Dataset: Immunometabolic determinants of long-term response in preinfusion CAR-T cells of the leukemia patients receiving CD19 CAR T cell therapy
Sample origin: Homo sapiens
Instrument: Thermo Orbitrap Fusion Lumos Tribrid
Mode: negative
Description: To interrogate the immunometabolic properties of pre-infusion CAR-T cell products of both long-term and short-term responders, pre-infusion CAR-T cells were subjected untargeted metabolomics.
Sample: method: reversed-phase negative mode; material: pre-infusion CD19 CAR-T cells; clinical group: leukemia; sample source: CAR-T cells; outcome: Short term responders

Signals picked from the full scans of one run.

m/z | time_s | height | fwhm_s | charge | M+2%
112.986 | 91 | 3.6e5 | 3 | - | -
202.047 | 91 | 1.4e5 | 5 | - | -
122.025 | 91 | 9.5e4 | 9 | - | -
115.921 | 91 | 3.4e5 | 5 | 1 | 3
122.894 | 91 | 1.3e5 | 4 | - | -
482.103 | 91 | 5.7e4 | 3 | - | -
202.074 | 91 | 4.5e4 | 6 | - | -
113.989 | 93 | 1.7e5 | 2 | - | -
127.870 | 93 | 3.4e5 | 4 | - | -
114.934 | 93 | 3.1e5 | 3 | - | -
163.847 | 93 | 1.6e5 | 4 | - | -
203.843 | 93 | 8.1e4 | 4 | - | -
201.804 | 93 | 8.0e4 | 4 | - | -
213.873 | 93 | 5.1e4 | 5 | - | -
221.842 | 93 | 4.7e4 | 5 | - | -
277.821 | 94 | 3.4e5 | 2 | - | -
283.856 | 94 | 2.7e5 | 4 | - | -
241.892 | 94 | 2.7e5 | 7 | - | -
135.902 | 94 | 2.7e5 | 26 | - | -
227.894 | 94 | 2.4e5 | 6 | - | -
118.927 | 94 | 2.2e5 | 20 | - | -
351.844 | 94 | 2.1e5 | 3 | - | -
285.853 | 94 | 1.7e5 | 3 | - | -
161.850 | 94 | 1.4e5 | 4 | - | -
226.979 | 94 | 1.4e5 | 3 | - | -
353.841 | 94 | 1.2e5 | 3 | - | -
231.885 | 94 | 1.1e5 | 4 | - | -
420.841 | 94 | 1.1e5 | 3 | - | -
193.816 | 94 | 1.0e5 | 4 | - | -
342.825 | 94 | 9.9e4 | 6 | - | -
212.911 | 94 | 9.8e4 | 6 | - | -
231.863 | 94 | 9.8e4 | 7 | - | -
199.900 | 94 | 9.0e4 | 8 | - | -
179.842 | 94 | 7.9e4 | 6 | - | -
271.832 | 94 | 7.9e4 | 2 | - | -
180.973 | 94 | 7.5e4 | 4 | - | -
303.914 | 94 | 6.9e4 | 6 | - | -
309.901 | 94 | 6.8e4 | 4 | - | -
116.933 | 94 | 6.8e4 | 26 | - | -
329.839 | 94 | 6.6e4 | 3 | - | -
255.861 | 94 | 6.6e4 | 4 | - | -
410.813 | 94 | 6.6e4 | 3 | - | -
136.895 | 94 | 5.9e4 | 7 | - | -
213.918 | 94 | 5.8e4 | 6 | - | -
309.880 | 94 | 5.7e4 | 6 | - | -
181.838 | 94 | 5.6e4 | 4 | - | -
165.844 | 94 | 5.3e4 | 4 | - | -
211.831 | 94 | 5.2e4 | 4 | - | -
371.901 | 94 | 5.0e4 | 6 | - | -
257.858 | 94 | 4.9e4 | 5 | - | -
293.885 | 94 | 4.8e4 | 5 | - | -
248.960 | 95 | 1.6e5 | 3 | - | -
114.990 | 95 | 8.6e4 | 3 | - | -
258.916 | 95 | 4.6e4 | 6 | - | -
715.102 | 96 | 3.3e5 | 3 | 1 | -
114.934 | 96 | 2.7e5 | 2 | - | -
444.033 | 96 | 2.5e5 | 4 | - | -
485.974 | 96 | 1.9e5 | 4 | 1 | -
746.032 | 96 | 1.2e5 | 3 | 1 | -
137.036 | 96 | 1.1e5 | 3 | - | -
472.003 | 96 | 6.5e4 | 4 | - | -
436.025 | 96 | 5.8e4 | 3 | - | -
442.977 | 96 | 5.8e4 | 3 | - | -
516.905 | 96 | 5.2e4 | 4 | - | -
534.870 | 96 | 5.0e4 | 4 | - | -
580.949 | 96 | 4.8e4 | 2 | - | -
768.013 | 96 | 4.7e4 | 2 | - | -
431.033 | 96 | 4.4e4 | 3 | - | -
202.058 | 96 | 2.8e5 | 4 | - | -
466.015 | 96 | 2.5e5 | 3 | 1 | -
202.103 | 96 | 1.6e5 | 7 | - | -
202.105 | 96 | 1.1e5 | 6 | - | -
482.031 | 96 | 1.0e5 | 3 | - | -
131.035 | 96 | 9.6e4 | 34 | - | -
201.352 | 96 | 9.0e4 | 7 | - | -
458.034 | 96 | 4.9e4 | 3 | - | -
436.051 | 96 | 4.5e4 | 3 | - | -
202.096 | 97 | 3.1e5 | 2 | - | -
434.944 | 97 | 2.7e5 | 3 | 1 | 33
202.475 | 97 | 2.0e5 | 3 | 3 | -
512.961 | 97 | 1.9e5 | 3 | 1 | -
199.039 | 97 | 1.8e5 | 3 | - | -
406.012 | 97 | 1.6e5 | 4 | - | -
201.999 | 97 | 1.2e5 | 3 | - | -
368.038 | 97 | 8.7e4 | 3 | - | -
502.932 | 97 | 8.7e4 | 3 | 1 | 36
470.921 | 97 | 7.7e4 | 3 | - | -
116.932 | 97 | 7.5e4 | 21 | - | -
201.072 | 97 | 7.0e4 | 3 | - | -
561.901 | 97 | 6.3e4 | 3 | - | -
437.951 | 97 | 6.3e4 | 4 | - | -
472.918 | 97 | 5.0e4 | 4 | - | -
443.987 | 97 | 5.0e4 | 4 | - | -
114.934 | 97 | 3.0e5 | 10 | - | -
202.100 | 97 | 2.6e5 | 5 | - | -
461.976 | 97 | 1.6e5 | 4 | 1 | 16
257.819 | 97 | 1.0e5 | 10 | - | -
709.115 | 97 | 9.9e4 | 2 | - | -
496.945 | 97 | 7.7e4 | 4 | - | -
167.021 | 97 | 7.2e4 | 3 | - | -
